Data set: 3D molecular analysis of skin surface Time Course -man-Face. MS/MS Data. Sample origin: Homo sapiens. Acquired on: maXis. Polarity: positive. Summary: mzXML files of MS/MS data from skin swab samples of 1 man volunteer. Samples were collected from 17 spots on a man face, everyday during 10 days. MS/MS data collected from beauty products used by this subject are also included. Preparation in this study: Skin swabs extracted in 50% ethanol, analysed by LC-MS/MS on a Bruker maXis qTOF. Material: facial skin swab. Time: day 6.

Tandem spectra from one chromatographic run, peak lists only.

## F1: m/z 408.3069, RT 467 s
123.067	0.12
130.889	0.12
136.060	0.15
164.108	0.23
180.065	0.12
206.151	0.23
208.133	0.14
221.174	0.81
222.176	0.38
226.951	0.15
236.162	0.25
237.168	0.14
240.067	0.15
247.306	0.13
248.168	0.13
250.177	1.00
251.181	0.35
266.174	0.55
362.300	0.34
369.210	0.13
405.320	0.12
406.292	0.29

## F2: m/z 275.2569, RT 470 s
109.082	0.12
151.145	0.11
201.172	0.14
219.205	0.12
248.146	0.10
257.245	1.00
257.283	0.07
258.250	0.10
259.263	0.12
273.150	0.07
273.186	0.17
275.257	0.28

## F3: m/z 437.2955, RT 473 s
135.057	0.02
164.027	0.02
176.110	0.02
199.026	0.01
235.131	0.02
266.722	0.01
299.197	0.02
301.209	0.04
302.216	0.02
322.864	0.01
325.216	0.02
343.854	0.02
369.201	0.03
372.206	0.01
373.213	0.02
385.255	0.02
405.933	0.01
415.845	0.03
428.086	0.02
430.291	0.02
435.742	0.02
437.298	1.00

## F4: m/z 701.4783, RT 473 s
231.198	0.35
243.117	0.40
262.190	0.39
362.923	0.66
430.912	0.61
431.928	0.34
433.849	0.51
498.911	0.59
515.666	0.44
518.345	0.34
562.848	0.38
631.134	0.52
634.891	0.36
641.164	0.37
659.430	0.37
659.793	0.39
680.411	0.36
694.075	0.58
697.945	0.40
699.375	0.38
699.446	0.53
701.472	1.00

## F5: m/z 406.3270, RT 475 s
134.089	0.21
134.135	0.29
163.134	0.25
163.828	0.22
192.124	0.19
195.129	0.28
196.131	0.21
201.166	0.22
202.974	0.20
221.169	0.19
236.228	0.22
251.868	0.25
280.348	0.19
299.124	0.23
320.768	0.26
340.291	0.19
357.239	0.25
360.329	0.70
361.333	0.21
362.335	0.20
404.258	0.21
406.333	1.00

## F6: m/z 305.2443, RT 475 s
131.083	0.27
207.181	0.25
226.043	0.19
265.245	0.15
270.008	0.26
289.249	0.19
301.176	0.24
303.116	0.19
303.226	0.17
305.248	1.00

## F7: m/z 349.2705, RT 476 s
115.059	0.03
189.052	0.10
290.927	0.08
291.691	0.10
296.150	0.05
296.346	0.04
306.259	0.08
307.244	0.06
318.065	0.05
327.058	0.05
331.656	0.03
337.079	0.14
339.154	0.08
343.803	0.04
346.131	0.03
347.069	0.07
347.184	0.06
347.252	0.23
347.703	0.10
349.272	1.00

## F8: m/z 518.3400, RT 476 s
227.197	0.21
235.131	0.21
282.134	0.25
306.191	0.20
309.204	0.19
313.245	0.26
316.161	0.19
349.227	0.26
351.208	0.33
457.324	0.18
458.307	0.22
475.722	0.32
485.351	0.29
515.251	0.26
515.325	0.27
515.382	0.47
515.495	0.21
515.828	0.29
516.347	1.00
516.395	0.32
516.475	0.36
518.344	0.83

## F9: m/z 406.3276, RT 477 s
131.174	0.11
153.188	0.03
161.845	0.14
177.163	0.08
192.129	0.09
194.828	0.12
217.161	0.09
241.747	0.02
323.207	0.07
327.130	0.10
339.222	0.08
358.311	0.12
360.254	0.15
360.329	0.11
361.343	0.07
363.321	0.09
402.823	0.06
404.278	0.12
406.327	1.00

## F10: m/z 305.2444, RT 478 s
287.916	0.18
305.242	1.00

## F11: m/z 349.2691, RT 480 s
116.986	0.07
127.078	0.07
133.997	0.07
147.867	0.05
153.092	0.04
176.927	0.07
187.010	0.07
207.063	0.02
291.205	0.05
301.905	0.07
306.250	0.06
306.313	0.07
307.278	0.07
314.123	0.07
334.890	0.05
346.346	0.06
347.168	0.07
347.251	0.06
347.285	0.07
347.310	0.08
349.270	1.00

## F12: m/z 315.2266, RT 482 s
97.101	0.06
118.067	0.07
161.847	0.04
166.162	0.08
193.007	0.07
214.226	0.05
216.798	0.06
239.238	0.07
253.250	0.05
271.262	0.07
272.267	0.13
273.263	0.06
274.276	0.06
275.203	0.04
284.908	0.03
290.281	0.06
291.272	0.05
311.061	0.04
311.191	0.03
315.226	1.00

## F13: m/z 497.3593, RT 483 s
116.058	0.11
221.180	0.11
226.953	0.31
315.227	0.09
346.242	0.09
356.251	0.08
362.931	0.08
379.266	0.09
381.277	0.65
382.285	0.22
384.817	0.08
395.292	0.08
407.265	0.09
430.910	0.08
439.320	0.28
440.320	0.11
455.126	0.09
466.317	0.09
466.809	0.10
467.810	0.08
495.344	0.08
497.362	1.00

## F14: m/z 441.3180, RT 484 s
138.094	0.18
175.138	0.21
214.171	0.16
236.142	0.17
257.218	0.19
286.937	0.12
287.194	0.11
327.230	0.11
329.185	0.13
339.307	0.14
367.021	0.13
373.238	0.19
373.265	0.13
375.280	0.13
376.874	0.16
378.320	0.14
406.213	0.17
406.321	0.12
424.370	0.12
439.188	0.14
439.316	0.18
441.316	1.00

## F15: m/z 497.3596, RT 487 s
141.045	0.07
217.117	0.12
226.949	0.12
245.176	0.09
261.137	0.07
270.855	0.07
343.205	0.07
381.278	0.49
382.281	0.27
383.286	0.09
384.219	0.12
395.291	0.13
396.297	0.09
399.284	0.08
409.304	0.07
429.432	0.08
439.314	0.27
451.828	0.07
466.314	0.11
468.573	0.07
495.353	0.13
497.358	1.00

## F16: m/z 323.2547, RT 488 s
100.973	0.27
224.207	0.32
245.138	0.20
275.186	0.37
275.216	0.26
281.836	0.40
282.869	0.43
321.160	0.35
321.241	0.27
321.304	0.43
323.259	1.00

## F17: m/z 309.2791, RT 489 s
76.111	0.51
97.101	0.54
105.066	0.56
111.118	0.72
125.131	0.85
131.110	0.54
139.153	0.72
170.165	0.65
175.155	0.53
185.159	0.43
193.162	0.69
195.184	0.56
207.229	0.53
231.213	0.57
235.256	0.50
253.241	0.49
263.225	0.83
273.263	1.00
290.156	0.64
291.268	0.65
307.149	0.37
307.219	0.71

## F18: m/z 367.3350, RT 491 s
94.954	0.83
95.020	0.25
97.978	0.42
107.087	0.75
130.080	0.61
202.161	0.56
204.252	0.46
218.080	0.52
228.182	0.52
252.877	0.61
260.883	0.51
304.146	0.37
307.261	0.38
311.188	0.34
326.328	0.70
328.117	0.55
333.318	0.37
340.820	0.32
365.136	0.41
365.167	0.58
365.294	1.00
367.338	0.48

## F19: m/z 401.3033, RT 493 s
123.122	0.11
193.132	0.12
207.103	0.10
257.136	0.11
260.305	0.11
267.046	0.04
271.154	0.12
273.183	0.10
311.300	0.07
312.112	0.10
313.337	0.10
331.265	0.07
339.300	0.07
399.292	0.11
399.340	0.11
401.302	1.00

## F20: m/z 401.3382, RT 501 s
107.083	0.08
109.059	0.10
119.083	0.22
151.150	0.12
171.140	0.10
174.884	0.09
189.134	0.08
221.207	0.10
225.941	0.09
240.184	0.10
263.303	0.10
281.842	0.08
296.297	0.07
296.894	0.10
315.160	0.08
317.252	0.11
356.276	0.09
398.333	0.13
398.702	0.13
398.977	0.09
399.205	0.08
401.344	1.00

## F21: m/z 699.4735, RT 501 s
158.965	0.30
226.952	0.19
291.031	0.17
362.933	0.14
430.911	0.35
446.324	0.15
498.877	0.15
498.901	0.20
537.988	0.16
566.891	0.24
583.381	0.12
618.439	0.19
619.432	0.13
663.477	0.14
664.430	0.20
664.939	0.32
665.952	0.18
666.459	0.13
682.971	0.17
689.352	0.14
692.852	0.15
699.469	1.00

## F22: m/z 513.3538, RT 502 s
123.039	0.14
142.940	0.15
198.089	0.16
226.954	0.16
297.219	0.32
298.217	0.14
303.196	0.14
311.232	0.35
312.245	0.19
337.247	0.14
339.231	0.21
380.278	0.14
397.267	0.17
398.273	0.14
413.243	0.14
455.313	0.19
456.281	0.16
456.321	0.17
487.848	0.18
510.822	0.19
511.299	0.14
513.357	1.00

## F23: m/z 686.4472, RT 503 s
302.202	0.31
313.192	0.26
338.333	0.21
350.354	0.21
404.898	0.20
482.373	0.22
617.501	0.22
642.670	0.20
651.414	0.23
656.554	0.34
659.746	0.21
661.766	0.28
662.079	0.22
664.426	0.22
682.930	0.30
683.422	0.38
683.487	0.22
683.531	0.27
683.924	0.50
683.976	0.26
684.463	0.30
686.441	1.00

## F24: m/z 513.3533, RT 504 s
123.041	0.18
153.062	0.16
193.121	0.17
205.123	0.16
211.098	0.17
232.065	0.17
265.144	0.18
297.148	0.15
297.214	0.36
298.222	0.22
311.230	0.21
339.228	0.30
345.217	0.15
355.258	0.37
389.263	0.24
397.273	0.33
398.270	0.25
507.360	0.15
509.721	0.20
511.325	0.22
511.369	0.16
513.351	1.00

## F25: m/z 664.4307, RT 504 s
251.086	0.19
266.273	0.17
283.141	0.16
409.384	0.17
427.409	0.19
430.332	0.16
444.354	0.20
475.422	0.23
495.262	0.20
512.601	0.26
528.302	0.17
567.351	0.19
617.374	0.17
648.608	0.18
660.620	0.17
661.422	0.17
661.497	0.16
661.987	0.18
662.417	0.17
662.500	0.16
662.686	0.21
664.435	1.00

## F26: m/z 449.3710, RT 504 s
152.111	0.21
154.170	0.05
183.182	0.03
191.181	0.14
243.950	0.14
309.179	0.20
328.070	0.10
329.210	0.13
345.151	0.15
349.174	0.09
379.305	0.08
381.288	0.20
382.303	0.17
402.495	0.03
411.203	0.06
422.442	0.09
429.845	0.10
439.238	0.08
443.998	0.08
447.339	0.09
449.375	1.00

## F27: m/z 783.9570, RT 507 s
187.078	0.18
218.910	0.16
308.186	0.13
320.896	0.18
360.326	0.13
367.277	0.14
378.840	0.16
421.358	0.13
449.332	0.13
498.878	0.15
514.423	0.15
598.394	0.13
598.906	0.16
655.566	0.17
749.463	0.44
749.967	1.00
750.478	0.22
760.424	0.14
779.716	0.15
779.966	0.18
781.629	0.23
783.960	0.14

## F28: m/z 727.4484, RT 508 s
95.090	0.17
184.883	0.14
252.874	0.13
256.737	0.15
274.108	0.19
278.176	0.17
280.948	0.12
293.188	0.13
369.244	0.14
395.324	0.12
419.220	0.17
525.848	0.17
537.827	0.13
589.482	0.22
590.446	0.14
590.479	0.12
671.922	0.14
709.571	0.13
716.959	0.16
725.013	0.16
725.477	0.28
727.452	1.00

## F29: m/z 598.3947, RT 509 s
226.960	0.22
263.119	0.14
329.246	0.15
355.263	0.15
398.190	0.16
416.864	0.15
450.915	0.18
503.320	0.16
525.861	0.16
529.331	0.21
538.450	0.13
546.358	0.21
560.870	0.16
583.468	0.13
588.416	0.28
590.392	0.16
595.365	0.48
595.485	0.16
595.680	0.19
596.380	0.20
596.847	0.20
598.391	1.00

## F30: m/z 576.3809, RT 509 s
131.098	0.09
226.954	0.08
304.185	0.08
320.871	0.09
406.370	0.08
449.327	0.10
472.497	0.08
509.245	0.08
526.743	0.10
558.365	0.13
565.400	0.12
567.394	0.09
567.470	0.15
572.678	0.10
572.816	0.13
573.410	0.08
573.893	0.09
574.004	0.09
574.402	0.13
574.518	0.10
574.829	0.10
576.382	1.00

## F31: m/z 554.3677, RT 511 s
226.963	0.08
274.973	0.08
312.257	0.09
414.196	0.09
418.244	0.11
438.297	0.10
484.379	0.08
496.366	0.11
498.079	0.08
517.399	0.09
520.850	0.08
524.171	0.11
524.362	1.00
524.572	0.09
524.863	0.35
525.372	0.11
550.833	0.09
551.371	0.08
551.846	0.08
552.293	0.11
552.387	0.17
554.372	0.92

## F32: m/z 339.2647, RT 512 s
74.913	0.14
132.988	0.05
158.966	0.13
181.151	0.02
259.269	0.16
299.176	0.15
321.314	0.15
322.318	0.12
337.109	0.17
337.178	0.20
337.225	0.14
339.267	1.00

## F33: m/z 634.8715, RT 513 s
158.968	0.23
226.953	0.26
282.278	0.23
317.196	0.18
327.242	0.28
331.262	0.18
362.926	0.68
430.914	1.00
435.173	0.26
447.364	0.18
498.895	0.22
524.362	0.28
566.891	0.20
571.327	0.18
597.393	0.20
603.396	0.21
610.088	0.21
614.353	0.20
617.405	0.26
625.463	0.26
632.606	0.30
633.151	0.19

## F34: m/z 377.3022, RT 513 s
145.947	0.20
158.954	0.16
201.839	0.15
333.285	0.21
370.834	0.18
372.864	0.05
375.250	0.15
375.281	0.16
377.305	1.00

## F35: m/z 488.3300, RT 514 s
116.965	0.06
158.959	0.08
182.831	0.09
216.918	0.09
221.142	0.08
226.945	0.06
317.164	0.09
354.269	0.09
354.882	0.08
367.345	0.06
423.170	0.06
429.272	0.07
442.104	0.09
475.743	0.08
477.338	0.11
482.832	0.07
484.719	0.08
485.276	0.06
485.389	0.10
486.250	0.06
486.346	0.08
488.327	1.00

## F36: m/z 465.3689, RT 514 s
111.078	0.10
188.103	0.13
195.081	0.08
220.089	0.06
220.949	0.05
268.206	0.12
304.198	0.12
307.174	0.06
329.225	0.04
369.328	0.12
394.909	0.12
400.330	0.09
449.369	0.10
458.541	0.07
459.953	0.10
463.280	0.08
463.351	0.17
463.382	0.07
463.392	0.09
463.550	0.04
465.370	1.00

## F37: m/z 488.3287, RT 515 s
101.899	0.03
216.921	0.08
226.950	0.16
302.798	0.18
332.755	0.07
354.389	0.16
357.148	0.13
371.876	0.04
405.355	0.20
420.893	0.23
421.513	0.06
422.278	0.03
437.226	0.16
482.190	0.07
482.736	0.30
485.337	0.20
485.370	0.16
485.382	0.21
486.379	0.22
488.329	1.00

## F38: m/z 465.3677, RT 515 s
93.053	0.06
212.212	0.13
267.723	0.12
272.328	0.10
294.693	0.09
345.051	0.12
354.202	0.13
379.328	0.12
396.068	0.09
425.708	0.08
427.838	0.12
428.386	0.15
450.412	0.12
463.263	0.15
463.327	0.16
463.371	0.12
465.369	1.00

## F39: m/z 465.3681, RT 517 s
95.086	0.25
184.994	0.12
211.133	0.22
226.948	0.09
255.231	0.15
275.283	0.12
330.682	0.10
395.289	0.13
401.172	0.19
434.480	0.19
437.518	0.08
447.377	0.16
461.163	0.10
461.715	0.08
462.314	0.16
462.373	0.10
463.303	0.16
463.357	0.22
463.423	0.16
465.371	1.00

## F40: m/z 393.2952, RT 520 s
117.072	0.10
121.031	0.09
145.102	0.12
147.123	0.12
149.023	0.40
150.031	0.10
158.979	0.12
167.033	0.15
170.038	0.07
172.189	0.03
179.009	0.12
179.955	0.11
279.159	0.10
287.292	0.08
311.019	0.12
325.157	0.10
334.347	0.03
368.139	0.07
388.421	0.06
390.751	0.13
391.333	0.09
393.298	1.00

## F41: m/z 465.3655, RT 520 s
95.082	0.13
178.812	0.06
182.076	0.11
213.147	0.11
326.975	0.05
328.312	0.04
362.369	0.10
394.296	0.10
397.305	0.10
430.910	0.07
459.480	0.05
461.521	0.03
463.160	0.04
463.265	0.07
463.363	0.07
465.370	1.00

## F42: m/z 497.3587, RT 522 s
90.974	0.12
125.093	0.07
139.144	0.09
166.098	0.07
226.951	0.37
249.153	0.07
258.904	0.07
294.938	0.18
332.229	0.09
356.268	0.14
360.319	0.08
362.928	0.30
425.232	0.08
430.922	0.08
439.305	0.08
455.088	0.07
489.388	0.09
494.261	0.07
495.326	0.08
495.567	0.08
495.838	0.07
497.357	1.00

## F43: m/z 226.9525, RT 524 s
117.055	0.34
125.990	0.34
158.962	1.00
159.976	0.34
173.114	0.34
186.980	0.35
187.103	0.22
196.094	0.42
197.102	0.19
201.971	0.38
226.952	0.30

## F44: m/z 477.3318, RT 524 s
131.941	0.17
239.032	0.10
270.990	0.11
273.173	0.10
325.207	0.08
337.298	0.08
365.300	0.12
385.427	0.17
410.162	0.07
412.301	0.11
440.728	0.08
457.949	0.08
460.115	0.12
462.432	0.12
472.757	0.08
473.246	0.13
474.333	0.10
474.437	0.08
475.305	0.09
475.348	0.17
475.390	0.18
477.336	1.00

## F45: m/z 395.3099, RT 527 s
143.107	0.06
158.969	0.04
226.867	0.04
228.095	0.12
284.882	0.16
327.227	0.11
329.243	0.13
363.852	0.14
370.955	0.17
372.825	0.11
379.347	0.10
388.724	0.11
393.178	0.15
393.242	0.08
393.317	0.14
395.314	1.00

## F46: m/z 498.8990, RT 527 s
82.070	0.22
130.039	0.21
226.900	0.31
226.951	0.90
227.956	0.72
228.955	0.25
295.945	0.21
298.225	0.26
315.850	0.26
352.903	0.31
356.261	0.24
362.928	0.85
397.381	0.21
399.289	0.38
413.306	0.21
430.922	0.46
433.161	0.23
459.377	0.21
491.376	0.24
496.324	0.21
497.297	0.21
497.360	1.00

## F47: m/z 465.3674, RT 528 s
152.944	0.05
167.979	0.04
226.945	0.03
247.168	0.04
302.832	0.04
323.390	0.02
362.949	0.04
379.406	0.09
379.925	0.04
395.724	0.05
406.727	0.05
412.346	0.01
425.331	0.03
448.349	0.04
451.972	0.04
458.465	0.02
462.989	0.02
463.100	0.04
463.360	0.04
465.370	1.00

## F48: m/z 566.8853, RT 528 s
158.965	0.21
184.874	0.13
226.953	1.00
257.957	0.14
264.273	0.15
271.157	0.15
294.938	0.41
295.165	0.20
311.265	0.14
339.267	0.14
362.922	0.67
363.932	0.16
364.923	0.14
427.324	0.22
430.910	0.55
498.895	0.17
524.019	0.22
546.623	0.20
550.535	0.14
564.359	0.18
564.397	0.22
564.499	0.14

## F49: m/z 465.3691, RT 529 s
167.981	0.10
190.805	0.08
268.258	0.07
301.003	0.08
317.980	0.06
346.880	0.05
372.860	0.06
392.327	0.04
394.779	0.07
395.257	0.05
423.183	0.05
423.846	0.06
430.899	0.08
450.434	0.08
454.269	0.07
460.347	0.05
461.090	0.04
463.195	0.06
463.238	0.12
463.276	0.06
463.356	0.07
465.372	1.00

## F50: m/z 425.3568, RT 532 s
255.212	0.06
278.874	0.04
297.065	0.06
366.377	0.09
386.349	0.06
389.678	0.07
390.696	0.03
390.818	0.03
390.889	0.05
391.180	0.09
398.882	0.08
404.266	0.08
407.345	0.13
422.315	0.09
423.322	0.09
425.360	1.00

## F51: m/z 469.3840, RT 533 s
98.033	0.16
198.959	0.17
200.948	0.26
202.124	0.19
335.163	0.25
382.334	0.14
399.192	0.24
401.303	0.42
429.317	0.11
439.351	0.23
466.380	0.31
466.430	0.21
467.308	0.34
467.370	0.48
469.380	1.00

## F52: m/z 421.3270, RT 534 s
186.040	0.06
200.943	0.02
262.081	0.06
265.206	0.04
282.315	0.05
293.185	0.08
321.150	0.09
359.383	0.05
360.168	0.07
411.684	0.05
414.766	0.07
418.003	0.03
418.512	0.07
419.225	0.07
421.328	1.00

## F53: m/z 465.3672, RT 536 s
83.070	0.05
166.199	0.06
226.939	0.04
245.148	0.04
261.212	0.04
267.913	0.04
293.199	0.06
294.202	0.05
296.788	0.04
313.273	0.05
327.836	0.05
330.975	0.04
331.015	0.04
377.319	0.07
381.296	0.05
382.319	0.04
382.455	0.05
413.389	0.04
426.444	0.04
463.292	0.04
463.354	0.21
465.368	1.00

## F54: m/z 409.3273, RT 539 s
105.871	0.03
175.145	0.17
221.192	0.19
224.118	0.14
270.168	0.17
299.166	0.12
369.225	0.16
371.155	0.10
384.986	0.19
394.257	0.17
407.229	0.18
407.350	0.09
409.330	1.00

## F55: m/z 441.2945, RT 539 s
188.792	0.35
201.128	0.23
228.269	0.28
231.220	0.25
249.222	0.23
270.329	0.26
306.892	0.22
327.228	0.22
327.285	0.23
339.418	0.20
371.167	0.27
402.887	0.16
425.372	0.20
426.382	0.19
437.826	0.14
438.247	0.22
438.334	0.17
438.502	0.43
439.506	0.19
441.301	1.00

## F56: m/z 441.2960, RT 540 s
135.117	0.25
192.986	0.04
256.212	0.23
264.850	0.32
270.313	0.22
278.801	0.30
338.301	0.39
371.157	0.26
371.236	0.20
397.378	0.21
421.899	0.18
425.377	0.54
438.510	0.46
439.202	0.26
439.289	0.17
439.477	0.27
439.505	0.14
441.296	1.00

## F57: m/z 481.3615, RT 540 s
97.990	0.34
103.056	0.46
181.967	0.27
193.027	0.29
194.199	0.45
243.938	0.32
339.270	0.39
365.286	0.44
366.287	0.28
367.286	0.31
368.301	0.35
379.279	0.34
397.302	0.39
407.296	0.43
413.285	0.39
423.328	0.37
441.269	0.25
441.319	0.34
442.277	0.47
479.219	0.39
479.263	0.39
481.359	1.00

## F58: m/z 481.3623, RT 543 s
231.855	0.16
267.164	0.21
336.290	0.19
365.279	0.75
366.288	0.25
366.320	0.18
372.682	0.23
372.844	0.22
389.898	0.24
407.287	0.38
410.892	0.18
417.315	0.15
423.334	0.67
424.340	0.21
440.307	0.16
441.297	0.15
442.303	0.34
478.336	0.21
478.909	0.28
479.350	0.21
479.401	0.21
481.364	1.00

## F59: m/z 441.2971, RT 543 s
97.111	0.14
103.022	0.22
123.118	0.18
133.105	0.24
145.027	0.27
159.866	0.17
177.163	0.42
217.199	0.22
226.954	0.19
229.272	0.17
230.041	0.21
245.232	0.21
270.319	0.19
275.236	0.19
371.170	0.21
376.728	0.15
423.371	0.20
425.363	0.22
438.309	0.24
438.494	0.17
438.817	0.33
441.295	1.00

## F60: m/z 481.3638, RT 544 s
135.946	0.10
217.111	0.11
319.191	0.09
339.269	0.11
340.262	0.12
343.884	0.13
365.282	0.52
366.291	0.29
407.293	0.10
413.276	0.09
417.340	0.11
417.930	0.11
423.322	0.44
424.315	0.22
425.341	0.16
439.363	0.12
441.303	0.22
442.272	0.10
442.307	0.11
458.891	0.11
479.355	0.11
481.367	1.00
